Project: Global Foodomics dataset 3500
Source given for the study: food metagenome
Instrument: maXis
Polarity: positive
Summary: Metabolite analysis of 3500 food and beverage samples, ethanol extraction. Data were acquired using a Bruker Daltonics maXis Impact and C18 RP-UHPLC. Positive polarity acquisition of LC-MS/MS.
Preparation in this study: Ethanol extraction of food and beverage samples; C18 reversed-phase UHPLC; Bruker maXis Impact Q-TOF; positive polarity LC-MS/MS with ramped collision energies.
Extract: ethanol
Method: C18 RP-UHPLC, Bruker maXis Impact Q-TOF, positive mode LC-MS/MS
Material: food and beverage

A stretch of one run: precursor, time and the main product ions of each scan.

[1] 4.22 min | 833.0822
(341.1832,1000);(244.1305,454);(342.1842,172);(395.2275,101);(296.1573,89);(526.2756,84);(742.3629,66);(245.1305,66);(278.1488,62);(742.8677,53);(120.0822,51);(329.1815,48);(637.8008,46);(242.1494,43);(377.2191,40);(226.1191,40);(673.3377,39);(195.1134,39);(400.2520,37);(487.2701,36);(674.3430,36);(637.2914,36);(147.0771,36);(396.2292,35);(645.3503,34);(287.1617,33);(367.2336,32);(259.1626,31);(298.1723,31);(488.2518,30);(160.0980,29);(167.1188,29);(126.0528,29);(130.0494,28);(728.8954,28);(469.2625,27)

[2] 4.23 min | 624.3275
(622.0286,1000);(540.0062,114);(120.0809,58);(227.1028,44);(558.0161,39);(129.1024,38);(477.9892,38);(345.1802,38);(297.1590,30);(264.1232,28);(217.1331,27);(475.9920,26);(393.9709,25);(219.1484,25);(455.9874,24);(444.2139,22);(327.1713,20);(199.1084,19);(426.2046,19);(396.1910,18);(240.1339,18);(245.1281,17);(186.1239,17);(326.1701,16);(247.1445,16);(169.0975,16);(331.9526,16);(415.9710,15);(373.1768,15);(596.3177,15);(413.9774,14);(462.2309,14);(198.1107,12);(573.8121,12);(351.9596,12);(541.0065,12)

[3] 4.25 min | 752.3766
(341.1823,1000);(244.1284,461);(342.1793,143);(147.0749,125);(278.1478,109);(526.2679,105);(517.2271,101);(395.2265,85);(622.3026,83);(296.1621,83);(621.7989,76);(245.1316,65);(670.2775,63);(263.1380,62);(120.0789,61);(673.3474,58);(542.2169,52);(130.0510,50);(378.2071,49);(516.7147,48);(498.2728,47);(195.1145,46);(671.2795,43);(266.1252,41);(217.1321,40);(351.2020,40);(299.1590,38);(608.2972,38);(377.2198,37);(527.2706,37);(502.7281,36);(274.1179,36);(126.0541,35);(574.3149,35);(559.2295,35);(199.1082,33)

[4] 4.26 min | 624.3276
(622.0294,1000);(540.0060,106);(477.9895,40);(558.0185,37);(475.9947,22);(393.9708,21);(455.9883,19);(413.9771,16);(415.9723,14);(331.9531,14);(120.0809,13);(541.0065,10);(351.9616,10)

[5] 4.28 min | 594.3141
(245.1143,1000);(342.1824,454);(583.3240,386);(455.2661,282);(246.1172,184);(120.0812,168);(216.1236,167);(297.1808,161);(584.3299,157);(427.2718,150);(279.1703,144);(343.1870,125);(217.1314,117);(472.2918,107);(234.1346,105);(307.1637,100);(195.1106,94);(555.3317,88);(325.1788,86);(456.2719,80);(198.1147,75);(86.0975,68);(355.1615,64);(358.2184,62);(181.0965,62);(70.0679,61);(315.1933,59);(219.1478,52);(148.0611,48);(289.1546,46);(277.1531,45);(314.1878,45);(251.1767,43);(147.0773,43);(180.1053,41);(428.2761,41)

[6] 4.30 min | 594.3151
(245.1149,1000);(342.1812,361);(455.2667,321);(583.3231,305);(216.1239,294);(120.0824,277);(234.1359,213);(392.1931,207);(70.0664,192);(159.1146,177);(343.1844,171);(357.1516,150);(427.2799,146);(217.1301,138);(358.1515,126);(504.2185,125);(297.1787,123);(410.2109,117);(584.3262,117);(101.0711,115);(219.1528,112);(227.1015,107);(279.1677,106);(456.2657,106);(148.0614,103);(472.2925,102);(355.1679,101);(541.2474,99);(226.1222,97);(295.1420,97);(198.1113,97);(555.3273,94);(246.1175,90);(195.1141,88);(180.1026,83);(456.1988,82)

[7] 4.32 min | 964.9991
(244.1301,1000);(408.2151,281);(378.2045,224);(955.9932,198);(309.1459,189);(955.4924,178);(245.1326,169);(327.1579,164);(281.1510,158);(299.1632,139);(279.1345,136);(956.4951,131);(426.2264,129);(937.9825,122);(571.2769,118);(652.3478,118);(937.4824,114);(345.1672,111);(317.1731,106);(541.2688,96);(444.2368,94);(251.1404,84);(147.0766,82);(409.2159,82);(734.3789,81);(733.8783,74);(652.8468,67);(957.0004,63);(607.3003,58);(938.4821,56);(816.4344,55);(204.0874,51);(964.9992,49);(261.1266,48);(300.1902,48);(201.1238,45)

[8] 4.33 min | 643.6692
(333.0645,1000);(244.1303,334);(334.0664,180);(299.1607,132);(147.0767,127);(327.1570,104);(279.1345,78);(408.2160,76);(309.1447,76);(281.1508,76);(378.2049,73);(335.0644,65);(245.1312,63);(317.1717,59);(251.1400,55);(136.0764,52);(426.2267,52);(120.0818,49);(130.0505,40);(345.1658,40);(217.1330,39);(263.1388,39);(337.2226,35);(204.0889,35);(502.2781,35);(227.1051,34);(444.2372,33);(571.2835,26);(110.0732,25);(252.1102,24);(379.2075,24);(365.2194,23);(352.1829,23);(261.1241,23);(173.1298,22);(70.0674,22)

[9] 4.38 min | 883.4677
(244.1295,1000);(300.1916,771);(201.1232,546);(341.1819,368);(883.4688,274);(173.1282,242);(245.1285,218);(463.2579,199);(652.3360,150);(217.1336,145);(653.3423,126);(392.1955,117);(301.1963,115);(202.1256,95);(734.3710,93);(147.0748,91);(136.0730,89);(120.0778,87);(652.8379,84);(816.4176,80);(526.2684,74);(263.1311,72);(530.2903,65);(727.4044,60);(86.0991,57);(323.1725,57);(565.3124,56);(435.2589,56);(187.1055,54);(707.3769,54);(233.1304,53);(227.1018,52);(252.1189,52);(357.2207,49);(734.8716,48);(703.3527,47)

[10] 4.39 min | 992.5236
(992.5246,1000);(187.1074,917);(809.4224,702);(129.1023,686);(623.3216,659);(424.1881,651);(185.1287,617);(315.2022,610);(801.4252,601);(495.2238,585);(261.1234,555);(914.5103,469);(654.3597,455);(357.1538,452);(883.4397,435);(526.3001,415);(810.4215,384);(386.2404,374);(157.1331,366);(784.4000,358);(637.3357,349);(233.1285,349);(298.2123,346);(549.3054,337);(504.2217,326);(200.1402,319);(617.3042,279);(897.4867,276);(363.2029,262);(624.3237,248);(755.3385,238);(228.1335,233);(412.2559,228);(802.4267,223);(86.0966,213);(496.2311,198)

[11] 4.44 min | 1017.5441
(640.3672,1000);(641.3692,501);(1017.5445,500);(787.4338,201);(323.1716,133);(886.4455,86);(642.3737,83);(788.4413,81);(491.2622,73);(475.2373,69);(509.2738,64);(410.2037,60);(887.4550,60);(231.1178,57);(392.1928,52);(543.3151,45);(203.1179,43);(404.1594,40);(727.4005,40);(245.1292,39);(700.3536,39);(378.1853,38);(120.0810,33);(557.2728,29);(544.3208,27);(412.2165,26);(656.3349,26);(476.2494,25);(728.4061,25);(623.3632,25);(86.0964,25);(888.4592,24);(492.2542,23);(212.1380,23);(789.4399,23);(1000.5302,23)

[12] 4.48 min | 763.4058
(244.1293,1000);(147.0753,236);(245.1303,201);(365.2189,169);(337.2252,127);(227.1029,96);(299.1326,75);(217.1319,73);(263.1394,69);(120.0824,64);(360.1883,63);(366.2155,61);(130.0506,56);(609.3420,56);(412.2190,46);(235.1430,45);(252.1359,43);(70.0644,41);(394.2050,39);(655.3373,38);(646.3362,37);(663.3469,36);(281.1271,35);(384.2278,34);(357.2136,33);(748.4392,32);(140.0691,31);(338.2310,31);(226.1251,30);(212.1084,29);(269.1609,29);(681.9093,29);(211.1424,29);(392.1894,29);(136.0751,27);(198.1247,27)

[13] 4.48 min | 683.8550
(219.1484,1000);(247.1445,792);(120.0807,658);(227.1022,484);(326.1723,339);(129.1021,314);(169.0981,268);(245.1280,243);(217.1338,233);(560.7824,209);(480.2472,205);(525.2672,190);(186.1216,182);(333.1796,176);(561.2924,176);(668.3645,174);(318.1846,166);(220.1543,163);(141.1009,156);(316.1649,151);(248.1462,147);(403.2086,130);(233.1291,125);(473.2423,123);(374.1704,114);(199.1064,111);(476.7445,106);(471.2260,105);(570.2977,92);(658.3595,89);(276.1485,81);(246.1256,78);(121.0836,74);(525.7738,71);(659.3629,69);(579.3079,68)

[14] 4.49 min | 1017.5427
(640.3676,1000);(1017.5444,514);(641.3691,372);(787.4324,170);(323.1700,119);(886.4486,111);(887.4705,92);(788.4361,85);(410.2027,83);(509.2731,80);(404.1642,73);(475.2387,72);(231.1134,71);(642.3698,66);(643.3733,61);(226.1189,59);(378.1832,57);(543.3171,56);(491.2598,54);(681.9114,47);(682.4135,46);(354.2151,46);(700.3463,41);(392.1911,41);(120.0798,40);(470.2415,40);(623.3481,39);(129.1003,38);(216.0997,38);(727.4028,38);(245.1259,36);(788.3879,35);(656.3400,34);(789.4368,32);(632.3678,29);(644.3954,29)

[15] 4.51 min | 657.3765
(231.1694,1000);(419.2172,745);(395.2065,658);(500.2729,514);(183.1491,504);(467.7438,492);(86.0967,487);(458.7377,486);(410.2109,441);(515.2798,438);(419.7173,417);(211.1440,398);(524.2850,395);(443.7332,379);(395.7077,355);(405.2208,351);(404.7264,339);(396.2124,315);(500.7754,306);(630.3615,299);(515.7794,298);(410.7127,292);(630.8582,277);(441.3069,265);(468.2433,257);(615.3550,253);(70.0664,250);(459.2385,247);(556.8163,235);(444.2341,219);(501.2789,216);(381.2085,211);(615.8574,208);(524.7891,208);(571.8217,199);(572.3236,181)

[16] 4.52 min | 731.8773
(230.1131,1000);(337.2240,233);(365.2173,211);(231.1171,144);(183.1481,127);(408.2133,108);(155.0805,87);(426.2263,85);(213.0868,83);(571.2755,80);(133.0604,79);(378.2034,76);(609.3411,72);(338.2256,67);(594.3235,65);(217.1327,64);(610.3433,62);(399.2013,61);(309.1458,60);(245.1293,56);(252.1351,48);(581.3422,46);(444.2353,42);(120.0800,40);(317.1742,40);(327.1546,39);(541.2640,38);(607.2929,38);(299.1597,37);(281.1466,35);(390.2007,34);(595.3190,33);(345.1609,33);(366.2228,32);(404.7218,30);(562.2631,28)

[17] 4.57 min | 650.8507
(230.1132,1000);(229.1548,856);(201.1234,464);(173.1280,370);(337.2227,354);(300.1910,280);(365.2177,275);(183.1486,212);(594.3232,173);(110.0718,156);(155.0807,143);(451.1811,136);(231.1153,133);(120.0814,122);(217.1353,116);(609.3475,107);(213.0864,107);(252.1370,102);(245.1290,99);(336.1605,98);(230.1599,96);(351.1669,93);(360.1748,93);(399.2014,89);(626.8561,88);(595.3324,82);(202.1274,81);(338.2249,78);(421.1718,78);(346.1751,73);(70.0670,73);(216.1247,72);(136.0744,69);(240.1671,65);(564.2643,62);(611.8462,59)

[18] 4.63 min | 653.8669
(229.1544,1000);(110.0719,212);(230.1564,174);(136.0772,161);(360.1714,122);(534.2627,98);(217.1306,89);(421.1730,89);(216.1229,86);(230.1158,79);(336.6561,79);(564.2646,79);(416.7151,77);(231.0995,74);(295.1682,72);(407.7126,71);(451.1895,70);(536.2630,69);(601.2775,69);(369.1861,69);(337.1421,67);(497.7736,67);(627.3539,64);(314.1740,62);(346.1681,62);(86.0968,61);(535.2539,60);(636.3365,60);(300.1913,59);(198.1096,58);(263.1376,58);(582.2722,58);(245.1305,55);(336.1521,55);(352.1756,55);(251.1499,54)

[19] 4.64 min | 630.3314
(244.1299,1000);(147.0766,419);(281.1247,312);(183.1483,300);(327.1556,271);(299.1334,254);(212.1037,254);(337.2211,250);(245.1322,226);(426.2243,184);(365.2173,168);(408.2127,146);(155.0819,146);(130.0490,128);(378.2025,126);(217.1334,112);(227.1004,108);(309.1483,106);(317.1695,106);(279.1356,99);(399.2050,88);(70.0679,86);(252.1313,75);(394.2042,75);(345.1643,74);(625.3117,67);(444.2292,67);(409.2087,64);(384.2305,63);(412.2190,60);(380.2156,59);(251.1373,57);(201.1218,57);(571.2731,57);(607.2997,57);(609.3472,57)

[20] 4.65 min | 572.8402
(244.1285,1000);(201.1233,433);(173.1286,425);(147.0754,323);(299.1359,317);(229.1557,310);(337.2224,260);(212.1029,254);(245.1306,254);(155.0827,220);(300.1903,208);(183.1505,195);(130.0490,178);(281.1231,172);(217.1360,145);(365.2176,136);(70.0666,131);(399.2052,115);(300.1375,99);(343.1650,98);(252.1356,89);(229.1193,88);(184.1082,84);(120.0793,82);(463.2588,81);(110.0712,80);(227.1016,77);(261.1259,76);(412.2195,75);(136.0753,74);(174.1311,74);(167.0855,71);(400.2027,64);(376.1962,61);(367.2002,59);(230.1608,57)

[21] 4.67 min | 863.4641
(244.1290,1000);(245.1318,141);(147.0763,140);(300.1922,137);(201.1229,95);(365.2198,92);(337.2227,69);(655.3428,53);(299.1337,50);(609.3405,48);(281.1250,44);(776.4293,42);(227.1030,38);(130.0499,36);(463.2547,35);(173.1282,30);(412.2192,26);(707.3766,25);(212.1038,25);(357.2149,23);(758.4204,22);(301.1959,22);(366.2178,22);(777.4268,21);(576.3148,21);(394.2095,20);(610.3423,20);(217.1346,19);(656.3422,19);(338.2239,18);(464.2592,18);(663.3465,17);(772.3951,16);(246.1324,16);(435.2585,16);(183.1494,15)

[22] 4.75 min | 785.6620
(314.1719,1000);(217.1198,542);(217.0851,247);(183.1492,171);(315.1743,170);(189.0878,141);(171.0754,126);(110.0728,122);(101.0729,120);(211.1474,99);(70.0664,98);(199.1068,98);(296.1559,97);(593.3114,88);(207.1206,87);(706.3887,84);(266.1255,81);(559.2413,81);(461.7308,79);(743.3752,76);(218.1231,73);(235.1216,72);(324.2256,72);(552.8120,71);(212.1495,70);(672.3234,68);(708.3339,68);(707.3896,66);(86.0971,63);(363.1693,62);(230.1189,60);(340.2100,59);(251.1543,59);(366.2061,57);(566.8013,57);(294.1188,56)

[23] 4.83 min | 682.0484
(231.1713,1000);(529.1945,665);(86.0977,659);(499.1867,638);(370.1422,618);(400.1528,554);(280.1197,487);(372.1573,480);(289.1201,456);(382.1414,419);(183.1507,407);(547.2079,383);(259.1078,361);(307.1309,326);(169.1337,323);(342.1463,315);(511.1862,315);(276.1012,307);(136.0760,284);(418.1644,282);(211.1458,276);(500.1877,254);(292.1306,228);(530.1998,223);(70.0667,216);(390.1704,215);(197.1297,212);(232.1743,184);(654.3749,184);(501.2004,184);(652.8383,183);(510.8050,169)

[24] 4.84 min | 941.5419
(941.5417,1000);(292.1311,703);(421.1748,578);(136.0764,412);(181.0983,253);(441.3098,246);(730.9570,195);(730.3821,191);(825.9586,178);(731.4584,163);(826.4604,163);(883.0018,147);(231.1714,145);(882.5004,137);(617.2975,137);(422.1779,137);(211.1453,133);(275.1039,128);(169.1349,119);(197.1293,119);(615.8752,119);(293.1337,112);(826.9617,94);(258.1098,93);(183.1504,87);(324.2303,82);(616.3754,82);(310.2144,81);(883.5038,81);(795.4786,79);(731.3849,76);(787.4028,75);(731.9571,72);(264.1358,69);(672.4170,65);(769.4155,64)

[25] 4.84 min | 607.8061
(227.1040,1000);(120.0812,618);(327.1731,593);(426.2023,583);(245.1289,565);(166.0870,491);(471.2271,460);(199.1088,425);(444.2180,414);(345.1832,397);(264.1236,392);(355.1671,381);(217.1350,376);(265.1556,351);(297.1615,334);(396.1943,333);(282.1353,305);(462.2307,278);(70.0662,225);(373.1784,222);(228.1046,208);(363.1967,201);(316.1678,193);(542.2675,192);(325.1555,191);(374.1768,165);(472.2298,155);(397.1957,142);(408.1970,136);(326.1687,135);(298.1713,134);(328.1693,132);(427.2071,124);(169.0969,109);(346.1856,107);(523.2679,103)

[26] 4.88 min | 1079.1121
(642.2820,1000);(1052.0964,953);(441.3107,858);(1051.5956,830);(612.2711,765);(385.1795,730);(1052.5959,726);(357.1833,701);(513.2372,632);(355.1682,474);(367.1689,462);(483.2286,417);(1079.1162,389);(230.1403,369);(1036.5892,368);(327.1724,363);(1053.0980,359);(231.1718,337);(643.2859,326);(1070.1057,322);(1037.5887,304);(1037.0875,284);(211.1452,281);(495.2267,280);(624.2712,279);(730.9564,269);(375.1947,265);(613.2748,258);(403.1894,241);(1069.6085,235);(936.5125,234);(1070.6102,224);(258.1109,223);(731.4594,219);(1043.0918,216);(937.0158,184)

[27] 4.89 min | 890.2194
(341.1845,1000);(244.1310,500);(342.1879,232);(245.1172,198);(583.3289,190);(725.4235,137);(475.2261,126);(227.1047,119);(120.0813,119);(326.1722,105);(296.1990,100);(395.2323,97);(455.2683,82);(147.0767,81);(278.1523,79);(296.1639,75);(526.2740,70);(488.2527,68);(584.3317,66);(707.4120,62);(626.3553,61);(343.1884,58);(331.1668,58);(367.2384,57);(199.1098,53);(395.2687,53);(473.2173,53);(638.3533,49);(527.2508,46);(726.4240,46);(197.1310,45);(527.2836,45);(491.2312,44);(195.1141,43);(586.3021,43);(110.0719,41)

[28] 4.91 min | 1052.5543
(491.2542,1000);(735.3763,758);(1052.5529,527);(326.1736,386);(227.1048,344);(736.3813,322);(492.2574,283);(806.4132,203);(570.2976,187);(245.1294,168);(562.3085,153);(471.2271,150);(217.1356,149);(887.4715,145);(807.4139,116);(318.1834,103);(247.1454,102);(316.1679,97);(415.2376,96);(120.0816,92);(534.3124,90);(473.2445,83);(737.3810,81);(265.1559,75);(638.3255,71);(219.1515,66);(888.4750,66);(788.4053,64);(199.1087,63);(571.2994,61);(327.1762,57);(563.3093,56);(169.0980,51);(296.1635,49);(641.3350,45);(472.2323,42)

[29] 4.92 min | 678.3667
(227.1042,1000);(621.3553,747);(199.1087,467);(326.1749,333);(491.2525,287);(622.3569,271);(136.0768,208);(120.0820,207);(265.1561,173);(550.3163,157);(522.3224,151);(217.1358,143);(359.7106,138);(70.0669,133);(593.3597,131);(604.3295,120);(166.0887,116);(245.1297,107);(298.1794,104);(434.2234,101);(200.1108,81);(228.1068,81);(623.3585,79);(365.1907,77);(86.0976,73);(594.3607,72);(551.3129,70);(72.0813,69);(478.2809,68);(259.1599,62);(327.1765,61);(533.2937,61);(183.1514,60);(492.2578,60);(451.2485,59);(311.1815,58)

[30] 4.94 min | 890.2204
(341.1845,1000);(244.1309,387);(342.1874,186);(245.1156,112);(395.2315,95);(120.0806,86);(278.1516,77);(296.1639,66);(147.0768,57);(491.2275,57);(473.2148,51);(251.1517,50);(583.3273,50);(110.0718,50);(526.2741,49);(195.1153,48);(326.1776,46);(354.1684,45);(377.2175,41);(367.2375,40);(211.1461,39);(336.1566,38);(488.2544,37);(308.1651,37);(527.2479,36);(183.1487,35);(227.1049,35);(365.1934,33);(296.1982,32);(443.2046,31);(173.1313,29);(586.2961,29);(343.1913,29);(509.2410,29);(638.3627,28);(392.2272,27)

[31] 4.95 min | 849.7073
(341.1844,1000);(244.1312,459);(365.1956,429);(478.2827,254);(342.1859,206);(347.1866,95);(395.2338,95);(366.1970,89);(296.1629,88);(110.0729,82);(120.0813,81);(245.1260,79);(251.1508,79);(147.0769,77);(526.2739,72);(278.1545,66);(195.1133,63);(479.2837,61);(367.2391,58);(377.2227,50);(488.2531,49);(340.1637,49);(450.2889,47);(183.1526,46);(794.7708,46);(308.1992,45);(223.1584,45);(351.2088,40);(498.2759,40);(70.0662,39);(199.1102,36);(235.1228,35);(783.7491,34);(689.4202,34);(673.3434,33);(393.2390,33)

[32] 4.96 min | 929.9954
(314.1744,1000);(217.1218,285);(341.1856,233);(315.1776,180);(299.1640,177);(251.1426,158);(281.1511,154);(110.0719,123);(244.1310,108);(909.2370,104);(279.1367,92);(211.1469,89);(380.1842,81);(173.1314,80);(475.2301,79);(183.1512,77);(227.1061,74);(392.1855,69);(342.1859,68);(583.3312,67);(410.1961,64);(327.1610,60);(215.1404,57);(524.3132,57);(916.4890,57);(317.1746,54);(263.1402,54);(908.4837,54);(916.7328,54);(187.1472,52);(363.1787,52);(908.7283,52);(908.9811,51);(428.2087,50);(326.1774,49);(120.0813,48)

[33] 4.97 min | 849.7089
(341.1858,1000);(244.1311,542);(365.1979,436);(342.1865,227);(478.2821,211);(120.0821,151);(347.1863,130);(278.1536,109);(395.2321,87);(147.0789,85);(366.1967,84);(110.0727,67);(251.1533,64);(245.1225,61);(479.2832,57);(296.1617,54);(223.1579,54);(340.1632,50);(200.1408,46);(324.1585,46);(211.1469,45);(794.7714,44);(363.1765,40);(673.3397,40);(195.1156,38);(795.1165,38);(527.2795,37);(126.0552,37);(450.2857,36);(367.2455,35);(526.2839,34);(351.2043,34);(343.1829,34);(583.3207,33);(573.3245,32);(70.0661,32)

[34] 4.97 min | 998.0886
(341.1837,1000);(314.1748,426);(244.1313,385);(342.1878,226);(998.0895,167);(534.2609,160);(197.1303,131);(258.1075,123);(405.2186,94);(183.1523,91);(441.3140,90);(147.0766,87);(296.1969,85);(120.0805,83);(249.1665,83);(231.0995,82);(203.1037,77);(360.1974,67);(526.2789,66);(488.2581,66);(245.1307,65);(583.3337,64);(315.1763,63);(136.0756,60);(731.4688,59);(216.1014,58);(628.2964,58);(230.1133,57);(324.2299,57);(326.1704,57);(638.3517,57);(392.1978,54);(263.1429,54);(421.1785,53);(217.1257,53);(454.2311,52)

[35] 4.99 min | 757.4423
(231.1716,1000);(307.2046,940);(335.2004,700);(317.1882,663);(86.0977,630);(277.1936,613);(230.1420,557);(755.3712,524);(325.2164,495);(183.1514,464);(305.1901,413);(353.2096,349);(626.3217,337);(211.1456,337);(725.3561,336);(498.2653,334);(258.1115,327);(711.4037,309);(421.1785,304);(194.1199,298);(136.0763,271);(169.1349,251);(248.1520,249);(343.2274,246);(70.0672,242);(212.1296,223);(318.1965,216);(441.3088,213);(468.2590,205);(596.3197,205);(336.2012,194);(324.2323,181);(292.1331,179);(197.1290,179);(608.3091,171);(654.3776,169)

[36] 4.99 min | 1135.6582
(755.3693,1000);(335.2001,906);(307.2046,859);(317.1888,779);(1108.6427,751);(1108.1379,685);(441.3113,671);(1109.1416,655);(725.3591,587);(341.1867,451);(305.1901,435);(498.2639,432);(230.1400,408);(1135.6586,407);(626.3242,403);(277.1934,374);(292.1316,368);(737.3583,362);(756.3732,345);(1126.6539,342);(353.2125,337);(1127.1572,289);(442.3143,282);(1093.6372,281);(1126.1451,262);(371.2225,256);(421.1758,247);(231.1727,246);(336.2017,244);(468.2562,240);(324.2305,237);(1099.6266,234);(1109.6465,229);(211.1442,227);(726.3563,225);(248.1525,222)

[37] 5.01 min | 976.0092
(341.1849,1000);(244.1328,320);(342.1896,192);(120.0833,102);(395.2330,88);(296.1654,76);(278.1529,68);(488.2568,64);(673.3455,62);(147.0768,57);(323.1732,56);(526.2790,52);(296.2001,48);(377.2290,47);(314.1776,47);(367.2355,43);(136.0751,42);(104.0533,41);(645.3516,40);(326.1771,39);(234.1077,38);(640.3821,38);(583.3320,37);(396.2368,36);(245.1333,34);(340.1656,34);(343.1931,32);(195.1142,31);(169.1320,31);(392.1952,31);(86.0979,30);(527.2838,29);(227.1017,28);(573.3109,28);(638.3633,28);(126.0559,27)

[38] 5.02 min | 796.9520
(292.1343,1000);(205.1008,605);(188.0739,473);(743.4205,327);(402.1827,310);(420.1961,295);(473.2220,286);(211.1473,280);(586.3094,251);(242.1554,231);(159.0942,213);(452.2949,208);(183.1518,195);(324.2316,194);(604.3188,189);(293.1363,172);(491.2342,167);(336.1624,161);(216.1014,159);(86.0988,158);(770.4332,157);(744.4248,156);(556.2997,155);(503.7999,148);(766.4363,146);(587.3109,142);(769.9381,133);(456.2620,133);(110.0737,132);(198.0904,130);(489.2885,123);(403.1694,118);(443.2143,118);(206.1030,115);(421.2894,114);(101.0723,110)

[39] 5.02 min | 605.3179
(120.0830,1000);(339.2092,667);(410.2459,321);(355.1003,304);(325.0933,247);(183.1522,211);(327.1058,205);(86.0980,195);(245.1906,186);(345.1173,146);(565.2407,145);(101.0736,128);(211.1482,124);(297.0991,118);(188.0749,112);(411.2468,109);(337.0919,106);(373.1113,96);(279.1013,96);(340.2111,96);(535.2307,95);(557.3126,89);(200.1060,88);(356.1588,80);(452.1595,79);(228.1733,76);(365.1654,75);(391.1157,75);(422.1440,74);(121.0855,72);(583.2584,72);(278.1375,68);(363.1331,67);(393.2188,67);(356.1079,64);(233.1677,62)

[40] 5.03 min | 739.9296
(292.1337,1000);(205.1000,612);(188.0724,507);(472.2643,433);(359.1794,403);(490.2721,366);(211.1484,346);(234.1282,337);(682.4017,329);(402.1829,275);(183.1519,257);(377.1881,254);(700.4174,250);(420.1945,241);(442.2523,232);(159.0925,202);(329.1767,195);(452.2965,192);(712.9153,166);(216.1020,164);(101.0736,162);(293.1387,161);(251.1536,159);(683.4088,159);(421.2915,155);(652.3964,151);(242.1571,150);(364.2382,143);(301.1739,141);(454.2543,139);(390.7355,135);(534.3766,135);(713.4208,134);(376.2032,128);(408.2411,126);(86.0984,115)
